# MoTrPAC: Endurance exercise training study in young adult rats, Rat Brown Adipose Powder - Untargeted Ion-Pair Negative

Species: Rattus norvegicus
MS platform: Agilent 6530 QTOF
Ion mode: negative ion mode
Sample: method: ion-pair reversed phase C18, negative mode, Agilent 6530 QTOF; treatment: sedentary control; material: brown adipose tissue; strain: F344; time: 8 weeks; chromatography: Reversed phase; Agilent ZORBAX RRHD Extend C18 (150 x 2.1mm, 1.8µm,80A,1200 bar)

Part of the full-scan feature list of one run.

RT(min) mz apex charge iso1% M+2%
7.90 685.013 6.3e3 1 26 20
7.90 861.025 6.2e3 1 25 -
7.90 481.016 4.7e3 1 19 -
7.90 449.057 4.2e3 - - -
7.90 1031.028 3.9e3 1 44 27
7.90 442.985 3.3e3 1 19 -
7.90 509.016 3.2e3 1 30 -
7.90 524.981 2.8e3 - - -
7.90 706.992 2.6e3 - - -
7.90 855.004 2.5e3 - - -
7.90 747.067 2.4e3 - - -
7.90 440.967 2.4e3 - - -
7.91 386.024 1.1e4 - - -
7.91 1163.080 7.8e3 1 37 20
7.91 429.988 7.3e3 - - -
7.91 1009.049 7.2e3 1 38 19
7.91 503.000 7.1e3 - - -
7.91 78.959 5.6e3 - - -
7.91 691.027 5.2e3 - - -
7.91 1185.058 4.8e3 1 45 25
7.91 441.945 4.3e3 - - -
7.91 769.992 3.3e3 - - -
7.91 505.976 3.1e3 1 26 -
7.91 553.047 3.1e3 - - -
7.91 520.973 3.0e3 - - -
7.91 946.005 2.4e3 - - -
7.91 443.939 2.3e3 - - -
7.93 427.013 1.2e4 1 16 -
7.93 754.024 1.1e4 1 21 9
7.93 423.971 1.0e4 - - -
7.93 748.007 6.3e3 1 23 -
7.93 486.966 6.1e3 - - -
7.93 438.970 5.5e3 - - -
7.93 302.004 4.9e3 - - -
7.93 280.023 4.2e3 - - -
7.93 211.001 3.4e3 - - -
7.93 745.031 3.1e3 - - -
7.93 1094.025 3.1e3 - - -
7.93 767.022 3.0e3 1 34 -
7.93 1100.043 2.9e3 1 37 -
7.93 789.004 2.7e3 1 32 -
7.93 483.992 2.6e3 - - -
7.93 768.971 2.4e3 - - -
7.93 504.941 2.3e3 - - -
7.95 492.983 7.5e3 1 14 -
7.95 789.075 3.1e3 1 38 26
7.95 983.994 3.0e3 - - -
8.01 687.041 8.5e3 - - -
8.01 1034.061 5.4e3 1 36 -
8.01 214.166 3.7e3 - - -
8.01 801.992 2.3e3 - - -
8.01 376.092 2.3e3 - - -
8.03 410.006 1.1e4 1 15 -
8.03 434.041 1.0e4 1 22 -
8.03 717.018 9.0e3 1 22 -
8.03 1043.060 6.6e3 1 49 -
8.03 368.996 5.9e3 - - -
8.03 1102.031 5.8e3 1 68 29
8.03 532.008 4.5e3 1 26 -
8.03 782.063 4.5e3 1 32 -
8.03 517.000 4.1e3 - - -
8.03 1049.071 4.1e3 1 55 23
8.03 78.954 4.0e3 - - -
8.03 1065.041 3.8e3 - - -
8.03 1076.567 3.1e3 2 89 -
8.03 468.978 2.7e3 - - -
8.05 696.078 1.2e4 1 28 10
8.05 1117.040 1.1e4 1 50 20
8.05 979.947 7.6e3 1 32 -
8.05 446.934 6.1e3 - - -
8.05 816.999 6.1e3 - - -
8.05 810.983 5.2e3 1 22 -
8.05 444.982 5.0e3 - - -
8.05 1073.584 4.7e3 - - -
8.05 1080.587 4.1e3 - - -
8.05 1065.575 3.9e3 1 40 -
8.05 797.075 3.8e3 1 36 -
8.05 1084.572 3.6e3 - - -
8.05 763.008 3.6e3 1 30 -
8.05 899.070 3.5e3 2 63 -
8.05 466.003 3.4e3 - - -
8.05 902.555 3.3e3 2 93 -
8.05 1126.036 2.8e3 1 53 -
8.05 895.046 2.3e3 - - -
8.06 384.005 1.4e4 - - -
8.06 1132.050 7.8e3 1 64 28
8.06 459.989 7.3e3 1 20 -
8.06 461.944 6.3e3 - - -
8.06 462.960 4.4e3 - - -
8.06 825.991 4.3e3 1 33 -
8.06 910.059 3.6e3 2 78 -
8.06 1091.575 2.8e3 1 57 -
8.06 234.960 2.7e3 - - -
8.06 906.572 2.4e3 - - -
8.06 370.042 2.4e3 - - -
8.06 481.973 2.3e3 - - -
8.08 832.009 7.7e3 - - -
8.08 983.926 3.4e3 - - -
8.08 531.968 3.1e3 - - -
8.15 381.009 3.0e3 - - -
8.16 217.003 6.8e3 1 15 -
8.18 214.181 4.8e3 1 19 -
8.18 222.952 2.6e3 - - -
8.20 219.978 4.4e3 - - -
8.20 234.976 2.6e3 - - -
8.20 301.980 2.5e3 - - -
8.25 306.051 3.2e3 - - -
8.25 143.991 3.1e3 - - -
8.28 161.913 3.9e3 - - -
8.30 225.926 4.2e3 - - -
8.33 141.017 3.8e3 - - -
8.35 134.047 5.5e3 - - -
8.35 356.103 4.0e3 - - -
8.35 374.010 3.0e3 - - -
8.35 296.082 2.6e3 - - -
8.36 519.049 2.9e3 - - -
8.38 289.033 6.3e3 1 11 -
8.38 299.006 3.8e3 - - -
8.40 354.133 2.7e3 1 26 -
8.45 420.043 6.0e3 - - -
8.45 671.137 2.5e3 - - -
8.46 417.068 2.7e3 - - -
8.48 321.050 4.0e3 - - -
8.50 680.114 8.4e3 - - -
8.50 1029.191 7.9e3 1 37 -
8.50 1027.176 7.8e3 1 38 -
8.50 668.113 5.3e3 1 56 -
8.50 464.974 3.0e3 - - -
8.51 432.036 1.1e4 - - -
8.51 1079.137 6.8e3 - - -
8.51 1081.141 3.9e3 2 69 -
8.51 636.097 3.1e3 - - -
8.51 670.094 3.0e3 - - -
8.51 899.625 3.0e3 - - -
8.51 1097.106 2.5e3 - - -
8.51 532.043 2.5e3 - - -
8.51 518.069 2.4e3 - - -
8.53 1062.668 9.1e3 - - -
8.53 504.045 7.5e3 1 27 -
8.53 368.038 7.1e3 - - -
8.53 361.075 6.8e3 - - -
8.53 461.996 4.9e3 1 29 46
8.53 1070.149 4.4e3 2 86 -
8.53 63.454 4.0e3 - - -
8.53 61.697 3.9e3 - - -
8.53 707.136 3.4e3 - - -
8.53 712.095 2.9e3 2 48 -
8.55 59.959 1.3e4 - - -
8.55 1055.201 9.5e3 - - -
8.55 78.960 9.3e3 - - -
8.55 1059.157 5.8e3 2 76 -
8.55 60.037 5.7e3 - - -
8.55 211.001 5.4e3 - - -
8.55 59.880 5.1e3 - - -
8.55 60.010 5.0e3 - - -
8.55 59.908 4.7e3 - - -
8.55 1056.187 4.6e3 1 35 -
8.55 61.062 4.4e3 - - -
8.55 60.117 4.4e3 - - -
8.55 885.626 4.3e3 2 63 -
8.55 124.245 4.2e3 - - -
8.55 79.267 4.0e3 - - -
8.55 80.565 4.0e3 - - -
8.55 60.065 3.9e3 - - -
8.55 80.624 3.9e3 - - -
8.55 59.802 3.9e3 - - -
8.55 61.114 3.7e3 - - -
8.55 89.742 3.6e3 - - -
8.55 80.507 3.6e3 - - -
8.55 888.633 3.5e3 2 83 -
8.55 61.167 3.4e3 - - -
8.55 61.616 3.4e3 - - -
8.55 79.208 3.4e3 - - -
8.55 61.220 3.2e3 - - -
8.55 89.836 3.2e3 - - -
8.55 896.617 3.1e3 2 61 -
8.55 61.775 3.1e3 - - -
8.55 89.651 2.9e3 - - -
8.55 100.807 2.7e3 - - -
8.55 124.456 2.6e3 - - -
8.55 663.134 2.6e3 - - -
8.55 91.794 2.6e3 - - -
8.55 62.227 2.5e3 - - -
8.55 63.292 2.5e3 - - -
8.55 79.149 2.5e3 - - -
8.55 100.678 2.5e3 - - -
8.55 102.173 2.3e3 - - -
8.56 318.029 1.2e4 1 24 -
8.56 303.081 7.7e3 1 13 -
8.56 793.045 7.1e3 - - -
8.56 731.077 6.5e3 - - -
8.56 300.106 6.4e3 - - -
8.56 1140.108 3.3e3 1 71 29
8.56 61.010 3.2e3 - - -
8.56 1080.139 3.1e3 - - -
8.56 61.855 3.0e3 - - -
8.56 61.538 2.6e3 - - -
8.56 62.333 2.5e3 - - -
8.56 459.196 2.4e3 - - -
8.58 325.108 9.1e3 1 17 -
